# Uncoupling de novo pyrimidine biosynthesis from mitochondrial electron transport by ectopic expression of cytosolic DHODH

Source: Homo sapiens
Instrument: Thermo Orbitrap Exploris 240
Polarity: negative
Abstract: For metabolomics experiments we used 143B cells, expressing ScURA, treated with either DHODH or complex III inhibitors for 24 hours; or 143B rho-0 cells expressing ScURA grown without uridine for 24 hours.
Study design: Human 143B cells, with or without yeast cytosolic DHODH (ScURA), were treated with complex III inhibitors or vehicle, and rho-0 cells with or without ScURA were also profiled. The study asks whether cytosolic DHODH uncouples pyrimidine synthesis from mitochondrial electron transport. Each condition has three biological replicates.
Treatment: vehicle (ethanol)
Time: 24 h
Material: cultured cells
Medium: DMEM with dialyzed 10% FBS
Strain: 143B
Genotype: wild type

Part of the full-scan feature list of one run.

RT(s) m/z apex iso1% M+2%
886 184.929 4.7e5 - -
886 798.631 4.5e5 - -
886 221.891 4.2e5 - -
886 387.820 3.9e5 - -
886 404.825 3.0e5 - -
886 502.771 3.0e5 - -
886 784.655 2.9e5 - -
886 688.701 2.8e5 - -
886 568.762 2.7e5 - -
886 749.671 2.6e5 - -
886 314.880 2.6e5 - -
886 534.770 2.6e5 - -
886 691.719 2.6e5 - -
886 340.858 2.1e5 - -
886 532.772 1.2e6 - -
886 610.721 8.9e5 - -
886 490.780 7.2e5 - -
886 140.940 7.0e5 - -
886 627.732 5.9e5 - -
886 668.705 4.8e5 - -
886 501.772 4.2e5 - -
886 388.851 4.1e5 - -
886 162.948 4.0e5 - -
886 654.710 3.9e5 - -
886 410.833 3.9e5 - -
886 396.825 3.9e5 - -
886 292.828 2.9e5 - -
886 196.906 2.4e5 - -
886 612.719 2.3e5 - -
886 550.744 2.2e5 - -
887 222.885 2.3e6 - -
887 570.728 1.3e6 - -
887 504.756 1.2e6 - -
887 440.802 1.2e6 38 -
887 344.823 1.2e6 - -
887 676.692 9.4e5 32 22
887 278.852 9.2e5 - -
887 426.807 6.3e5 - -
887 692.666 4.4e5 - -
887 615.723 3.9e5 - -
